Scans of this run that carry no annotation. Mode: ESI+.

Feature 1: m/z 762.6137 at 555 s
               Mass  Relative intensity
=======================================
            184.073                  12
            463.377                   7
            465.390                  24
            491.405                  17
            573.483                  18
            601.520                   9
            680.618                 100
            702.598                   6

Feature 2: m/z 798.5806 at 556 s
               Mass  Relative intensity
=======================================
            149.023                  22
            167.035                   7
            261.150                   5
            279.159                   7
            391.284                 100
            680.617                  10
            738.564                   5
            798.591                  30

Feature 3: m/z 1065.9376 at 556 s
               Mass  Relative intensity
=======================================
            149.023                  10
            167.033                   4
            261.148                   4
            279.158                   8
            391.283                 100
            640.625                  74
            675.661                  35
           1065.930                  40

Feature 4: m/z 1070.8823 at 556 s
               Mass  Relative intensity
=======================================
            413.264                  65
            663.453                   3
            680.615                  78
           1070.880                 100

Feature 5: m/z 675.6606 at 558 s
               Mass  Relative intensity
=======================================
            360.351                  17
            640.625                 100
            675.662                  11

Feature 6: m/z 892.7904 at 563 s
               Mass  Relative intensity
=======================================
            573.480                   5
            575.500                  68
            577.515                  63
            593.508                   4
            601.514                  62
            603.528                  10
            839.738                   7
            857.753                 100
            875.760                  24
            892.788                  98

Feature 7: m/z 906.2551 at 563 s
               Mass  Relative intensity
=======================================
            147.063                   1
            207.033                   1
            221.084                   3
            281.051                   4
            295.107                   2
            341.016                   5
            355.068                  11
            369.116                   1
            400.989                   1
            415.027                   1
            429.088                  16
            489.031                   1
            503.106                   2
            906.253                 100

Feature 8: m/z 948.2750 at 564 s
               Mass  Relative intensity
=======================================
             59.063                   4
            184.073                   1
            637.486                   3
            860.690                   2
            905.277                   2
            943.732                   2
            943.766                   2
            945.252                   1
            948.277                 100

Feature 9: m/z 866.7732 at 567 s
               Mass  Relative intensity
=======================================
            547.467                   4
            549.484                  27
            551.499                  37
            567.487                   3
            568.440                   2
            569.445                   4
            575.500                  39
            577.515                  51
            579.530                   5
            592.497                   2
            593.506                   6
            600.503                   2
            601.507                   3
            831.737                  14
            849.745                  15
            866.762                 100

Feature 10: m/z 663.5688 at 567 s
               Mass  Relative intensity
=======================================
            161.132                   3
            277.217                   8
            295.226                  21
            369.349                  62
            439.197                   5
            495.262                  19
            551.324                  17
            562.399                   6
            576.412                  14
            607.385                  20
            663.563                 100

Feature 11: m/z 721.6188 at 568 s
               Mass  Relative intensity
=======================================
             59.064                   5
            184.071                   1
            451.215                   3
            451.234                   1
            469.192                   1
            580.503                   2
            580.532                  15
            595.324                   1
            643.764                   1
            647.431                   1
            661.500                   1
            663.565                   1
            665.413                   1
            686.720                   1
            721.617                 100

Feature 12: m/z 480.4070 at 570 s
               Mass  Relative intensity
=======================================
             88.113                 100
             89.116                  42

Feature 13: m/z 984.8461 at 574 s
               Mass  Relative intensity
=======================================
             88.113                   4
            184.072                   2
            649.511                   2
            659.516                   1
            685.516                   1
            871.675                   1
            899.756                  10
            921.795                   1
            949.817                   2
            967.732                   6
            984.837                 100

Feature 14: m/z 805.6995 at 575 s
               Mass  Relative intensity
=======================================
             59.063                   6
             59.082                   1
            184.076                   3
            303.153                   1
            413.264                  12
            414.268                  15
            415.267                  13
            545.465                   2
            622.487                   9
            723.636                   1
            745.434                   2
            746.463                   8
            746.486                   2
            746.498                   1
            751.469                   2
            769.631                   2
            787.580                   2
            787.649                   4
            787.687                   2
            788.673                   2
            805.701                 100

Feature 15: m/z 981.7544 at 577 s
               Mass  Relative intensity
=======================================
            291.231                   6
            655.489                   4
            656.491                   7
            964.724                 100
            981.752                  44

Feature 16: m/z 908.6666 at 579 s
               Mass  Relative intensity
=======================================
             59.064                   6
            184.071                   3
            275.203                   2
            355.068                   3
            549.497                   3
            575.502                   7
            577.520                   6
            591.531                  13
            593.555                   3
            599.501                   3
            603.523                   4
            603.546                   3
            609.440                   3
            609.492                   4
            609.543                   2
            611.458                  11
            613.483                   3
            617.525                   3
            635.525                   2
            795.647                   2
            823.631                   4
            823.651                  10
            873.680                   4
            873.781                   9
            891.698                  46
            891.763                   2
            891.794                   3
            891.826                   2
            908.680                 100

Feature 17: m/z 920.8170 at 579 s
               Mass  Relative intensity
=======================================
            575.495                   5
            601.513                  44
            603.531                  72
            605.545                  25
            619.523                   3
            629.548                   3
            885.784                  49
            903.789                  17
            920.808                 100

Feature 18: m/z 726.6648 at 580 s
               Mass  Relative intensity
=======================================
             85.105                   1
             88.113                  13
            102.130                   1
            119.087                   1
            123.115                   1
            149.137                   1
            165.090                   1
            201.156                   1
            425.368                  11
            453.384                   8
            467.406                   3
            481.427                   6
            509.455                   2
            537.468                   1
            551.500                   6
            579.532                   9
            691.623                   8
            691.645                   5
            708.621                   2
            709.610                   9
            726.663                 100

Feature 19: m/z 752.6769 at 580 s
               Mass  Relative intensity
=======================================
             88.114                   6
            239.240                   1
            338.340                   1
            451.374                   3
            453.391                  19
            465.388                   3
            467.406                   4
            479.407                  11
            481.418                   4
            493.423                   7
            495.441                   4
            496.325                   1
            507.439                   5
            509.454                   4
            523.479                   1
            535.451                   2
            535.474                   1
            535.489                   2
            537.478                   1
            549.470                   1
            551.497                   2
            563.498                   7
            577.517                  11
            605.550                   2
            605.565                   2
            692.487                   1
            716.715                   1
            717.627                   1
            717.661                   1
            734.726                  16
            735.662                   1
            750.273                   1
            752.674                 100

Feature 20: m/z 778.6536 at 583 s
               Mass  Relative intensity
=======================================
             88.114                   5
            221.047                  19
            237.040                   4
            461.287                   5
            473.328                  26
            479.405                  14
            481.422                  43
            491.406                  12
            493.419                   6
            505.421                  21
            507.435                   7
            519.438                  14
            521.450                   5
            533.456                   8
            535.468                   5
            547.471                   9
            561.481                  18
            575.495                  18
            577.515                   5
            589.510                   9
            603.527                   7
            725.603                  11
            731.579                   5
            743.613                 100
            760.655                   4
            761.633                  14

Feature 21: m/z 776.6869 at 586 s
               Mass  Relative intensity
=======================================
             88.114                  17
             89.062                   1
            184.076                   2
            591.349                   3
            716.447                   3
            723.691                   1
            774.299                   1
            776.680                 100

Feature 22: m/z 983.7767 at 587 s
               Mass  Relative intensity
=======================================
             59.063                   3
            637.509                   2
            638.474                   1
            638.513                   1
            648.510                   2
            650.496                   1
            898.686                  15
            901.685                   1
            923.692                   5
            925.703                   4
            947.697                   1
            947.737                   2
            966.721                   2
            966.779                   1
            983.772                 100

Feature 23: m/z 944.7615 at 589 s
               Mass  Relative intensity
=======================================
            311.237                   1
            313.252                   1
            337.272                   1
            597.483                  13
            598.485                   1
            599.498                  11
            601.512                   1
            617.512                   1
            621.485                   1
            623.497                   2
            624.502                   1
            625.510                   2
            631.558                   1
            645.479                   1
            645.541                   1
            647.497                  13
            649.514                  11
            651.525                   1
            909.732                   1
            927.736                  13
            941.747                   1
            944.760                 100

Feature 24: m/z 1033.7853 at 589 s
               Mass  Relative intensity
=======================================
             59.064                   2
            686.526                   2
            689.530                   1
            835.504                   1
            874.693                   2
            882.559                   1
            899.668                   6
            899.716                   1
            915.663                   2
            923.696                   3
            937.553                   3
            938.542                  11
            948.680                  15
            948.714                  16
            948.752                   1
            951.712                   7
            953.634                   2
            973.660                   6
            973.712                  18
            975.707                   4
            975.732                  16
            978.633                   3
            989.716                   3
            998.641                   3
           1016.845                   6
           1016.870                   1
           1033.788                 100

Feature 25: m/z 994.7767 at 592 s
               Mass  Relative intensity
=======================================
            311.236                   2
            337.273                   2
            647.498                  14
            649.514                  36
            697.514                   9
            977.749                  10
            994.775                 100

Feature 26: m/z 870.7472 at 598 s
               Mass  Relative intensity
=======================================
            261.221                   4
            263.236                   5
            337.273                   4
            571.468                  24
            573.482                  83
            575.499                  35
            597.483                  25
            599.498                  70
            601.513                  10
            835.709                   9
            853.720                  65
            870.744                 100

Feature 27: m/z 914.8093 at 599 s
               Mass  Relative intensity
=======================================
             88.113                  12
            100.112                   1
            577.519                   2
            601.515                   1
            603.529                  12
            615.491                   1
            897.741                   3
            914.802                 100

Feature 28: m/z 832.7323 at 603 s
               Mass  Relative intensity
=======================================
            261.220                   1
            313.272                   1
            337.272                   1
            533.449                   4
            535.467                  16
            537.483                  13
            545.451                   1
            547.468                   2
            549.482                   2
            559.465                  19
            561.482                  10
            563.500                   2
            573.482                  15
            575.498                  22
            577.511                   1
            587.499                   3
            601.518                   2
            797.693                   2
            815.702                   6
            832.730                 100

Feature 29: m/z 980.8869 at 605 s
               Mass  Relative intensity
=======================================
             88.114                  11
            100.114                   8
            102.128                 100
            291.229                   5
            963.721                  44

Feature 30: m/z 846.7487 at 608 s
               Mass  Relative intensity
=======================================
            263.237                  10
            547.467                  74
            549.482                 100
            551.502                   5
            573.482                  83
            575.497                  81
            577.513                   9
            601.513                  77
            811.710                   8
            829.720                  42
            844.048                   5
            846.745                  86

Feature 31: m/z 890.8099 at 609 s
               Mass  Relative intensity
=======================================
             88.114                  16
            575.497                   1
            577.514                   4
            579.538                   1
            603.538                   1
            663.615                   1
            873.747                   3
            887.929                   1
            890.804                 100

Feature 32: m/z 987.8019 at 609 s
               Mass  Relative intensity
=======================================
             59.062                   2
            575.500                   4
            589.517                   3
            621.470                   2
            640.541                   2
            902.724                  36
            905.738                   2
            927.726                  34
            928.708                   2
            929.747                  14
            970.758                   2
            970.852                   2
            987.805                 100

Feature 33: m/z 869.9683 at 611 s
               Mass  Relative intensity
=======================================
             88.115                  10
            524.476                  19
            782.565                 100
            782.593                  12
            851.697                  58
            851.739                  12

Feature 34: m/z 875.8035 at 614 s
               Mass  Relative intensity
=======================================
            574.487                  14
            575.495                  44
            576.502                  88
            577.508                 100
            578.513                  94
            579.522                  24
            580.525                  19
            599.501                   7
            600.502                  33
            601.508                  75
            602.513                  80
            603.520                  11
            604.527                  11
            840.739                   9
            858.749                  79

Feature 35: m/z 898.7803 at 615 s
               Mass  Relative intensity
=======================================
            261.221                   6
            263.237                   8
            265.253                   4
            337.274                   5
            339.289                   7
            575.501                  21
            577.516                   5
            597.485                   8
            599.498                  86
            601.513                  99
            603.529                  39
            625.515                  21
            627.532                   4
            863.743                  14
            881.752                  93
            895.913                   6
            898.777                 100

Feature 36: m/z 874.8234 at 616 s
               Mass  Relative intensity
=======================================
            573.484                   5
            574.488                   8
            575.500                 100
            576.504                  16
            577.514                  88
            578.518                  12
            579.521                  12
            599.496                   4
            600.503                  14
            601.514                  98
            603.530                  18
            839.738                   5
            857.749                  30

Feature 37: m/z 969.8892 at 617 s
               Mass  Relative intensity
=======================================
             88.114                 100
             89.117                  10

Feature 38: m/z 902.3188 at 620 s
               Mass  Relative intensity
=======================================
            577.509                   4
            578.517                  10
            579.520                  14
            580.525                   9
            597.858                  37
            600.499                   6
            601.511                  47
            602.517                 100
            603.524                  41
            604.530                  54
            605.534                   7
            613.888                  18
            627.523                   6
            628.529                   7
            884.767                  20
            902.316                  74

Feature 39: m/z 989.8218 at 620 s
               Mass  Relative intensity
=======================================
             59.064                   2
             88.114                   3
            549.483                   2
            575.505                   2
            651.521                   1
            904.738                  12
            929.713                  33
            930.693                   2
            931.757                   6
            972.780                   1
            989.817                 100

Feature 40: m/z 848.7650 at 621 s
               Mass  Relative intensity
=======================================
            239.236                   4
            263.236                   7
            313.273                   6
            547.469                  10
            549.483                  52
            551.498                  73
            575.498                 100
            577.512                  41
            603.530                  28
            831.738                   9
            848.762                  56

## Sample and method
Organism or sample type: Rattus norvegicus
Material: plasma
Strain: low capacity runner (LCR)
Method: RP LC-QTOF
Sex: Male
Time: 14 week of age
Treatment: untrained control
Dataset: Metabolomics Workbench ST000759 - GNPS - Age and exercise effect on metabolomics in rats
